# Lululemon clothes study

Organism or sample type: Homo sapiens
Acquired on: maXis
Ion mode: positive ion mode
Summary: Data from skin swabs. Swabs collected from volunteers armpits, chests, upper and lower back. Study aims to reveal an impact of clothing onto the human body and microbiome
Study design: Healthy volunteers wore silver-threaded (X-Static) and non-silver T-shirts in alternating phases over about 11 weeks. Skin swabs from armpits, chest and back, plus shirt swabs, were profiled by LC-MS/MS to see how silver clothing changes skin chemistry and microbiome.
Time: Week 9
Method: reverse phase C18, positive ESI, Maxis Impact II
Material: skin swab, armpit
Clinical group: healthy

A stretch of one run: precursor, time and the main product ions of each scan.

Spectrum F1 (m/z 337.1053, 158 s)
peak_list = [(221.108,100),(139.046,83),(318.193,80),(210.102,74),(279.124,69),(319.064,54),(335.145,54),(303.119,34),(196.774,17)]

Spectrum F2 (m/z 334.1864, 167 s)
peak_list = [(334.185,100),(111.084,21),(181.052,19),(246.113,19),(324.132,19),(173.149,19),(113.056,18),(179.104,17),(213.071,17),(96.060,16),(315.177,15),(220.152,14),(249.068,14),(315.138,14),(277.115,13),(319.163,13),(313.119,13),(261.028,12),(319.139,12),(316.214,8),(192.050,7),(112.073,7)]

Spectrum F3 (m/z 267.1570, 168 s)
peak_list = [(267.155,100),(83.088,26),(91.052,24),(162.021,22),(239.038,20),(207.177,19),(111.082,19),(195.084,18),(235.025,18),(115.072,17),(246.044,17),(231.063,16),(112.083,15),(129.068,14),(162.077,14),(141.092,13),(213.065,13),(152.070,12),(205.112,12),(161.135,10)]

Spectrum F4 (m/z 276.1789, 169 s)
peak_list = [(111.081,100),(152.032,31),(111.100,24),(139.032,20),(270.118,19),(111.106,19),(243.160,19),(142.019,18),(244.092,18),(151.058,18),(178.034,17),(217.049,17),(169.069,15),(165.052,15),(228.091,15),(161.060,14),(203.033,14),(225.150,14),(160.030,13),(211.059,13),(216.079,13),(251.107,13)]

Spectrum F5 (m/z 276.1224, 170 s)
peak_list = [(111.081,100),(169.057,51),(246.100,43),(114.082,41),(235.101,40),(237.038,37),(198.150,35),(115.996,34),(124.052,33),(112.085,32),(182.055,32),(191.039,31),(113.081,30),(133.979,30),(99.044,29),(228.091,29),(129.068,28),(151.045,28),(173.152,28),(142.018,27),(211.082,27),(217.114,27)]

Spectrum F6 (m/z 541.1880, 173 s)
peak_list = [(181.049,100),(343.099,45),(155.073,36),(123.045,30),(152.028,30),(390.183,30),(307.119,28),(337.112,27),(536.632,27),(280.096,26),(325.089,26),(332.125,26),(325.172,24),(361.086,24),(539.677,24),(267.027,24),(318.253,24),(376.343,24),(165.062,23),(305.056,23),(307.049,23),(341.205,23)]

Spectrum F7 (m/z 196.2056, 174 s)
peak_list = [(196.206,100),(115.134,11),(158.971,9),(154.090,8),(179.109,8)]

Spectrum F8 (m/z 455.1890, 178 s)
peak_list = [(239.090,100),(239.997,16),(163.054,15),(221.096,15),(453.388,15),(239.128,14),(453.336,14),(103.039,14),(148.953,14),(433.141,14),(156.075,13),(235.074,13),(331.110,13),(207.137,12),(267.156,12),(412.156,12),(147.046,12),(269.167,12),(283.145,12),(439.226,12),(231.097,11),(439.150,11)]

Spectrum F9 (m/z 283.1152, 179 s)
peak_list = [(283.116,100),(238.131,9),(89.060,9),(119.088,9),(231.124,7),(205.121,7),(135.080,7),(125.062,6),(254.062,6),(181.055,6),(243.070,6),(247.073,6),(279.065,6),(258.173,5),(159.084,4),(236.110,4),(239.192,4)]

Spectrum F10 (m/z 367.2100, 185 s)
peak_list = [(367.212,100),(130.054,34),(181.105,31),(309.133,31),(181.081,30),(191.141,29),(268.080,28),(349.215,25),(288.001,25),(310.082,25),(350.179,25),(365.127,23),(179.038,22),(180.027,22),(161.976,21),(209.113,21),(218.127,21),(343.158,21),(123.041,20),(123.117,19),(184.098,19),(260.974,19)]

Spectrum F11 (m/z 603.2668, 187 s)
peak_list = [(415.163,100),(263.081,34),(245.071,26),(227.057,23),(416.170,18),(209.048,9),(433.172,8),(417.164,6),(247.071,5),(434.177,5),(554.792,5),(413.134,4),(440.110,4),(264.082,4),(266.150,4),(419.154,4),(563.298,4),(228.059,3),(545.829,3),(417.229,3),(554.044,3),(167.072,3)]

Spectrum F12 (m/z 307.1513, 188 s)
peak_list = [(307.150,100),(145.104,9),(171.098,9),(175.134,9),(81.072,9),(290.171,9),(267.093,8),(253.059,8),(268.122,8),(289.104,8),(259.092,8),(289.066,8),(287.200,8),(291.115,8),(116.114,7),(181.049,7),(239.091,7),(139.138,7),(193.084,7),(305.138,7),(203.001,6),(261.045,6)]

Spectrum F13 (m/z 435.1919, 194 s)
peak_list = [(435.193,100),(139.050,28),(107.054,16),(133.068,10),(148.062,8),(189.087,8),(358.175,8),(194.093,6),(140.048,6),(419.176,6),(175.139,6),(203.053,6),(417.168,6),(433.273,6),(93.043,6),(149.098,6),(277.165,6),(421.196,6),(431.699,6),(108.053,5),(141.054,5),(416.204,5)]

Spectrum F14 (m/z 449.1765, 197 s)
peak_list = [(233.077,100),(239.089,40),(418.075,17),(194.115,14),(216.125,13),(145.046,12),(237.114,12),(232.962,12),(447.274,11),(266.995,10),(379.115,10),(234.098,9),(239.146,9),(197.134,9),(437.149,9),(267.135,8),(310.054,8),(233.011,8),(241.109,8),(288.143,8),(267.076,8),(402.169,8)]

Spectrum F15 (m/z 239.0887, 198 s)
peak_list = [(239.089,100),(195.068,40),(110.060,25),(209.102,19),(221.114,19),(97.105,17),(125.095,16),(161.100,16),(221.158,15),(105.030,15),(156.069,15),(147.002,11),(145.101,10)]

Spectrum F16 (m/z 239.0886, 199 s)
peak_list = [(239.089,100),(155.108,15),(153.093,14),(221.167,12),(163.116,12),(177.020,11),(181.100,10),(223.102,8),(177.084,8),(221.114,6),(237.007,3)]

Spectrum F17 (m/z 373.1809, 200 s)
peak_list = [(373.183,100),(337.201,38),(158.081,28),(179.114,28),(141.090,27),(239.078,26),(246.113,26),(171.138,23),(202.103,22),(340.191,22),(356.680,21),(371.174,21),(304.129,20),(355.099,20),(341.099,19),(167.069,17),(371.227,17),(183.051,17),(149.055,16),(338.280,15),(355.140,15),(371.323,13)]

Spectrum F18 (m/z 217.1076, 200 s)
peak_list = [(217.107,100),(97.109,25),(156.074,23),(173.079,23),(145.024,21),(165.126,21),(174.087,19),(111.044,19),(155.069,19),(173.113,19),(174.970,16),(184.106,13),(109.064,12),(183.137,11)]

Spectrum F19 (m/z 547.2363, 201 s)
peak_list = [(547.234,100),(387.133,4),(338.111,4),(353.101,4),(265.082,4),(337.095,4),(269.085,4),(416.188,4),(421.110,4),(134.045,4),(285.136,4),(181.044,4),(337.193,4),(452.221,4),(320.924,4),(401.188,4),(183.099,3),(371.158,3),(502.127,3),(511.258,3),(545.231,3),(206.149,3)]

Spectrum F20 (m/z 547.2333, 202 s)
peak_list = [(547.237,100),(525.619,10),(545.219,9),(335.141,8),(204.058,8),(253.085,7),(261.067,7),(265.131,7),(389.940,7),(474.212,7),(149.983,7),(303.136,7),(412.370,7),(513.160,7),(141.054,7),(192.103,7),(333.168,7),(387.129,7),(533.989,7),(162.120,7),(337.098,7),(377.988,7)]

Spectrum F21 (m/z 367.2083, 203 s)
peak_list = [(367.209,100),(309.164,27),(251.130,18),(365.196,16),(133.088,13),(252.109,13),(180.070,10),(271.184,10),(349.232,10),(365.138,10),(122.069,10),(293.135,10),(361.110,10),(207.097,9),(252.127,9),(292.180,9),(360.686,9),(351.207,9),(194.037,9),(195.098,9),(263.166,9),(348.205,9)]

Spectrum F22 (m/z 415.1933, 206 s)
peak_list = [(415.197,100),(139.051,36),(132.072,28),(174.105,28),(175.152,28),(185.086,27),(375.792,27),(377.270,27),(362.143,26),(187.082,25),(268.080,24),(344.222,24),(359.254,24),(369.265,24),(283.182,23),(399.212,23),(213.086,22),(227.055,22),(227.121,22),(334.227,22),(413.167,22),(131.049,21)]

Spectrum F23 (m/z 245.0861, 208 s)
peak_list = [(181.063,100),(245.086,46),(159.068,32),(181.036,29),(207.051,19),(155.049,18),(227.124,17),(239.044,15),(209.154,14),(173.079,13),(141.127,12),(185.967,12),(234.092,12),(147.065,11),(163.024,11),(225.061,10),(137.011,9),(225.094,8)]

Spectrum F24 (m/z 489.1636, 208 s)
peak_list = [(489.166,100),(251.078,65),(361.115,43),(273.065,27),(441.265,23),(317.081,21),(175.078,20),(142.965,19),(163.042,19),(285.183,19),(130.093,18),(269.105,18),(393.069,18),(209.041,17),(453.191,17),(194.123,16),(207.028,16),(363.118,16),(473.301,16),(123.087,15),(189.134,15),(397.126,15)]

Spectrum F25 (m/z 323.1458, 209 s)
peak_list = [(323.149,100),(305.105,27),(162.113,24),(307.154,22),(189.120,19),(123.074,18),(206.054,18),(265.134,18),(290.181,17),(269.186,15),(288.163,15),(167.066,14),(277.211,14),(279.124,13),(310.117,13),(181.054,13),(235.966,13),(264.139,13),(321.123,13),(141.115,9),(261.089,9)]

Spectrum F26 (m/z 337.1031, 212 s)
peak_list = [(337.108,100),(166.049,35),(176.076,28),(321.084,25),(239.090,22),(330.693,22),(223.111,19),(249.105,19),(328.394,18),(335.174,18),(211.061,17),(235.064,16),(251.146,16),(291.305,12),(323.189,11),(295.676,10),(297.366,8),(197.089,5),(228.106,5)]

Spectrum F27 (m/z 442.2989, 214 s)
peak_list = [(442.301,100),(147.101,22),(173.119,15),(103.076,15),(133.086,14),(323.059,10),(177.105,10),(118.099,9),(202.024,8),(376.181,8),(137.078,8),(129.093,7),(351.135,7),(123.085,7),(174.124,7),(247.132,7),(256.024,7),(348.655,7),(359.151,7),(440.267,7),(221.143,7),(241.081,7)]

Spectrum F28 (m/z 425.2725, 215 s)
peak_list = [(103.075,100),(147.102,97),(87.044,45),(85.067,39),(188.108,38),(423.201,32),(88.043,31),(129.085,29),(264.939,29),(133.102,28),(261.109,28),(266.179,28),(157.121,26),(316.111,26),(89.064,25),(111.048,25),(173.113,25),(207.108,25),(123.081,24),(349.194,24),(104.081,23),(148.103,23)]

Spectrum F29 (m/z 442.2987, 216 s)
peak_list = [(442.303,100),(147.100,25),(103.074,23),(425.270,20),(298.102,16),(129.097,16),(355.129,14),(314.118,14),(139.044,13),(290.134,12),(331.129,12),(184.074,12),(104.081,12),(161.128,11),(191.136,11),(239.051,11),(385.122,11),(436.683,11),(440.269,11),(193.101,11),(365.170,11),(87.041,10)]

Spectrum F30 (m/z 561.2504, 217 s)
peak_list = [(561.251,100),(542.193,14),(424.033,12),(518.189,12),(421.241,11),(125.064,11),(164.114,11),(165.057,10),(317.132,10),(321.134,10),(181.052,10),(227.133,10),(329.189,10),(360.228,10),(364.185,10),(231.067,9),(301.125,9),(323.129,9),(395.013,9),(542.304,9),(147.118,9),(163.116,9)]

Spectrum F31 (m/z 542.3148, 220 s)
peak_list = [(542.313,100),(155.074,57),(305.156,54),(261.129,37),(173.074,32),(133.090,26),(533.252,24),(539.325,24),(452.987,23),(137.062,22),(181.121,22),(202.140,22),(303.167,22),(347.247,22),(369.219,22),(525.286,22),(127.074,21),(305.196,21),(250.115,21),(349.192,20),(525.336,20),(174.079,19)]

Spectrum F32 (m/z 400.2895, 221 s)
peak_list = [(400.287,100),(398.215,59),(103.075,45),(383.268,44),(175.135,37),(191.124,34),(315.085,34),(136.105,30),(240.126,30),(328.087,30),(133.088,29),(147.105,29),(175.096,29),(326.081,29),(371.069,29),(322.105,28),(146.077,27),(203.819,27),(301.087,27),(145.051,26),(342.152,26),(330.158,25)]

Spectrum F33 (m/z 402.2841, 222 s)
peak_list = [(402.283,100),(400.276,41),(249.143,19),(165.057,17),(184.109,17),(366.233,17),(103.039,17),(161.133,17),(184.076,17),(400.112,17),(159.074,16),(362.211,16),(369.196,16),(144.098,15),(399.881,14),(145.101,14),(143.117,13),(190.115,13),(329.080,13),(330.201,13),(307.203,12),(367.217,12)]

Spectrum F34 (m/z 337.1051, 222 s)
peak_list = [(188.089,100),(133.067,94),(211.108,88),(212.154,85),(208.109,82),(164.934,77),(335.112,77),(335.189,74),(151.094,71),(210.200,71),(89.062,68),(321.141,68),(179.080,56),(195.140,56),(255.069,53),(257.198,47),(255.167,44),(250.292,18)]

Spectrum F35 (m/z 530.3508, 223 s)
peak_list = [(530.355,100),(103.075,11),(513.325,9),(519.940,8),(173.084,8),(133.086,7),(173.113,7),(514.331,7),(183.067,7),(406.225,7),(407.145,7),(457.227,6),(168.139,6),(175.123,6),(383.107,6),(316.122,6),(528.242,6),(129.091,6),(442.143,6),(134.087,6),(416.184,6),(514.288,6)]

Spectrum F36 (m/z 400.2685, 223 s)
peak_list = [(400.274,100),(167.035,17),(382.227,17),(215.093,17),(345.205,15),(349.200,14),(240.985,14),(297.164,14),(312.200,14),(95.086,13),(197.145,13),(221.081,12),(221.158,12),(339.141,12),(179.026,12),(247.084,12),(281.081,12),(207.176,11),(189.163,10),(240.092,10),(323.175,10),(159.119,10)]

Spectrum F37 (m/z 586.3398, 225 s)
peak_list = [(586.347,100),(217.110,47),(173.083,39),(583.346,38),(266.107,34),(243.212,32),(208.060,29),(569.313,29),(239.096,28),(570.314,26),(254.048,25),(261.130,25),(583.383,25),(137.062,24),(305.209,24),(367.174,24),(294.123,22),(349.186,22),(355.049,22),(433.231,22),(449.277,22),(552.310,22)]

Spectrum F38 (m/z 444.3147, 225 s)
peak_list = [(444.314,100),(159.117,37),(103.075,32),(131.110,31),(442.153,29),(311.222,28),(241.117,27),(409.197,27),(223.087,26),(315.120,26),(385.180,26),(266.110,25),(277.154,25),(327.182,25),(87.040,24),(268.099,23),(424.254,23),(147.104,22),(219.151,22),(411.193,22),(435.888,22),(306.045,21)]

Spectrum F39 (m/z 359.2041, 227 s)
peak_list = [(359.204,100),(163.074,23),(301.172,18),(283.192,16),(275.199,14),(305.185,13),(180.062,13),(195.082,13),(184.074,12),(95.090,12),(162.014,12),(176.097,12),(329.109,12),(305.157,11),(339.231,11),(343.199,11),(357.139,11),(135.080,11),(184.020,11),(154.088,10),(178.132,10),(296.063,10)]

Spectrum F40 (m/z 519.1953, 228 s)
peak_list = [(519.198,100),(498.492,18),(511.155,17),(473.180,16),(239.100,16),(124.088,14),(233.118,14),(196.084,13),(507.994,13),(263.037,13),(483.239,12),(257.051,12),(373.171,12),(251.121,11),(265.141,11),(327.143,11),(490.331,11),(358.179,11),(507.492,11),(183.108,10),(185.164,10),(365.132,10)]

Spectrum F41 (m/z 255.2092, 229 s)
peak_list = [(108.924,100),(173.134,89),(172.945,84),(224.145,84),(159.117,71),(225.150,64),(169.088,60),(199.150,58),(105.068,56),(191.094,53),(149.106,51),(145.084,47),(113.100,44),(214.988,31)]

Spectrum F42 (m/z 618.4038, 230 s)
peak_list = [(618.404,100),(177.094,25),(433.799,25),(187.071,23),(261.070,23),(267.177,21),(371.073,21),(473.288,21),(433.041,18),(581.287,18),(335.177,17),(356.191,17),(128.043,16),(433.215,16),(554.330,16),(147.104,16),(346.171,16),(472.123,16),(500.272,16),(115.108,15),(271.206,15),(385.176,15)]

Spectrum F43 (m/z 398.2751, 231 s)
peak_list = [(398.274,100),(147.101,44),(103.077,40),(191.131,16),(350.240,13),(103.057,11),(191.127,10),(226.051,10),(379.188,10),(207.156,10),(361.109,9),(219.093,9),(121.091,9),(245.148,9),(381.246,9),(181.087,8),(225.105,8),(387.168,8),(99.046,8),(235.150,8),(299.196,8),(117.091,8)]

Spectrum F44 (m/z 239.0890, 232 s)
peak_list = [(239.089,100),(125.059,19),(133.063,19),(221.084,16),(105.068,14),(173.000,12),(154.989,10),(208.103,10)]

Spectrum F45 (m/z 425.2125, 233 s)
peak_list = [(425.214,100),(223.090,40),(251.115,38),(287.116,35),(227.091,34),(95.082,33),(215.134,33),(250.147,33),(225.107,31),(220.936,28),(407.033,28),(315.170,27),(205.123,26),(417.139,26),(227.127,25),(396.134,25),(221.078,24),(139.041,23),(172.011,23),(239.130,23),(250.115,23),(326.107,23)]

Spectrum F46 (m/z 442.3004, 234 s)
peak_list = [(442.300,100),(440.198,23),(103.075,22),(147.103,15),(219.110,13),(185.102,12),(219.157,12),(423.213,12),(156.099,12),(423.176,12),(161.120,11),(440.237,11),(125.093,11),(439.037,11),(440.281,11),(91.096,10),(399.232,10),(422.247,10),(175.130,10),(185.069,10),(148.108,10),(341.217,10)]

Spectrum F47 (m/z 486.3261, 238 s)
peak_list = [(486.329,100),(103.074,18),(147.100,12),(484.271,8),(191.132,8),(388.216,7),(484.200,7),(217.111,7),(430.195,6),(117.086,6),(137.104,6),(250.097,6),(447.185,6),(466.193,6),(257.121,6),(353.244,6),(468.186,6),(213.130,6),(235.156,6),(385.196,6),(448.183,6),(175.034,6)]

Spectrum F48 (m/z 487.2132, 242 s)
peak_list = [(325.144,100),(487.210,70),(326.147,48),(191.069,42),(209.110,35),(443.098,32),(101.055,28),(410.278,28),(171.064,28),(231.121,28),(189.128,26),(132.842,24),(190.956,24),(434.260,24),(484.159,24),(177.055,23),(435.269,23),(444.113,22),(442.244,22),(163.113,21),(257.156,21),(311.146,21)]

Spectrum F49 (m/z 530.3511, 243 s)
peak_list = [(530.352,100),(528.190,34),(499.016,32),(103.079,29),(215.125,29),(133.081,26),(328.156,26),(302.197,25),(260.128,24),(260.991,24),(492.264,24),(303.170,23),(327.157,23),(390.199,23),(167.069,22),(240.948,22),(414.301,22),(433.256,22),(465.981,22),(266.133,22),(296.220,22),(373.294,22)]

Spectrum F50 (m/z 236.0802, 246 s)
peak_list = [(236.082,100),(155.067,31),(163.027,29),(223.087,28),(113.060,27),(192.089,26),(184.999,25),(170.061,24),(181.029,23),(167.000,22),(230.081,22),(192.056,21),(156.073,19),(214.087,19),(229.073,19),(101.061,19),(211.059,19),(203.055,18),(191.066,17),(213.051,17),(203.024,14),(202.038,14)]

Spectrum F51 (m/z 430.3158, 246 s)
peak_list = [(155.070,100),(173.081,43),(413.221,36),(430.312,34),(111.045,28),(389.176,24),(321.666,16),(109.101,15),(199.083,14),(173.157,13),(99.081,12),(190.110,12),(398.198,12),(142.936,12),(189.125,12),(236.079,11),(245.142,11),(201.113,11),(138.099,10),(217.109,10),(218.095,10),(261.102,10)]

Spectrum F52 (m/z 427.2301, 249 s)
peak_list = [(427.232,100),(233.111,12),(125.101,11),(275.060,11),(117.093,10),(260.199,10),(425.219,10),(83.053,9),(151.072,9),(129.102,8),(266.208,8),(276.045,8),(189.164,8),(421.204,8),(211.100,8),(245.130,8),(266.056,8),(161.098,7),(395.199,7),(410.221,7),(137.090,7),(314.174,7)]

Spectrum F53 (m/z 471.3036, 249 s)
peak_list = [(471.306,100),(456.232,33),(157.089,31),(256.212,31),(424.366,29),(243.098,28),(102.092,27),(137.139,27),(183.108,24),(269.137,24),(375.259,24),(277.231,23),(355.125,23),(424.316,23),(187.096,22),(411.161,22),(425.256,21),(455.241,21),(265.150,20),(457.240,20),(217.064,19),(259.198,19)]

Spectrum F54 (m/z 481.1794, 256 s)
peak_list = [(217.106,100),(445.153,91),(263.148,64),(201.112,43),(479.267,36),(155.070,34),(173.080,34),(157.091,30),(447.149,30),(417.211,28),(196.146,26),(239.124,26),(174.082,24),(129.102,22),(221.063,22),(156.075,22),(257.160,22),(265.215,22),(111.049,21),(158.094,21),(195.101,21),(213.095,20)]

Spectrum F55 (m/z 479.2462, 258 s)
peak_list = [(217.107,100),(201.112,71),(155.069,70),(263.148,65),(433.206,44),(173.081,40),(157.083,35),(261.136,34),(172.943,25),(417.206,20),(477.280,19),(264.154,17),(85.883,17),(262.227,16),(435.087,15),(445.161,15),(143.107,14),(156.073,14),(213.124,14),(265.115,14),(173.101,14),(199.094,14)]

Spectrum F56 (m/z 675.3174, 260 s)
peak_list = [(675.319,100),(457.227,24),(209.075,23),(520.153,21),(172.118,20),(673.342,19),(337.116,18),(361.114,18),(95.088,17),(195.101,17),(245.139,17),(673.269,17),(295.159,16),(317.178,16),(363.182,16),(431.157,16),(471.197,16),(243.163,15),(351.210,15),(515.260,15),(388.812,15),(435.223,15)]

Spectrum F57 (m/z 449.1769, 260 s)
peak_list = [(449.176,100),(227.130,88),(415.236,52),(245.136,27),(228.132,19),(189.113,17),(327.179,16),(431.239,16),(247.140,15),(190.112,15),(227.069,15),(255.215,15),(253.151,14),(115.112,14),(171.107,13),(189.185,13),(245.170,13),(273.223,13),(290.144,13),(256.205,12),(269.144,12),(397.228,12)]

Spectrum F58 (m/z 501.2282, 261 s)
peak_list = [(464.282,100),(465.281,36),(466.281,25),(485.777,24),(382.203,23),(121.102,23),(165.090,22),(482.293,21),(499.271,21),(303.125,20),(107.084,19),(340.294,19),(481.476,18),(137.062,18),(501.232,17),(248.110,16),(123.116,16),(173.094,16),(302.124,16),(179.045,15),(201.157,15),(417.216,15)]

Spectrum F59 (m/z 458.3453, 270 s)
peak_list = [(458.349,100),(265.095,31),(440.248,30),(85.019,29),(455.819,29),(356.311,25),(402.745,25),(236.125,24),(268.151,24),(222.115,23),(145.051,22),(233.123,22),(310.170,22),(293.253,21),(425.194,21),(287.150,20),(276.055,19),(439.229,19),(196.020,19),(406.884,19),(421.220,19),(379.212,17)]

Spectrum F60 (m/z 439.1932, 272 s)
peak_list = [(439.193,100),(279.120,7),(279.150,6),(405.178,6),(161.097,6),(140.067,5),(184.074,5),(332.190,5),(428.164,5),(437.268,5),(238.112,5),(419.317,5),(173.152,4),(176.075,4),(371.111,4),(307.181,4),(295.107,4),(299.230,4),(360.159,4),(305.122,4),(367.139,4),(375.212,4)]

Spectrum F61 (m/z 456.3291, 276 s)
peak_list = [(456.334,100),(231.136,26),(239.112,26),(392.212,26),(145.051,25),(227.121,24),(295.155,24),(239.086,23),(412.438,23),(432.117,22),(123.116,21),(183.134,21),(453.238,21),(454.273,21),(135.115,21),(350.147,20),(209.076,19),(270.151,19),(423.054,19),(383.174,18),(265.189,18),(440.231,18)]

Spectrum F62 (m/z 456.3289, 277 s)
peak_list = [(456.329,100),(447.191,25),(253.278,25),(235.205,24),(125.097,21),(211.090,19),(253.214,19),(417.220,18),(236.189,18),(127.110,17),(145.065,17),(217.195,17),(259.209,16),(269.124,16),(295.272,15),(335.170,15),(454.298,15),(233.111,14),(229.112,14),(245.139,14),(345.120,14),(437.270,14)]

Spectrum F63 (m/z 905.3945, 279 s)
peak_list = [(905.403,100),(768.201,11),(689.306,11),(629.723,10),(380.166,10),(319.121,10),(467.259,10),(365.267,9),(492.194,9),(685.420,9),(582.291,8),(902.682,8),(305.029,8),(590.324,7),(203.089,7),(327.138,7),(561.222,7),(671.298,7),(720.214,7),(446.282,7),(481.250,7),(691.313,7)]
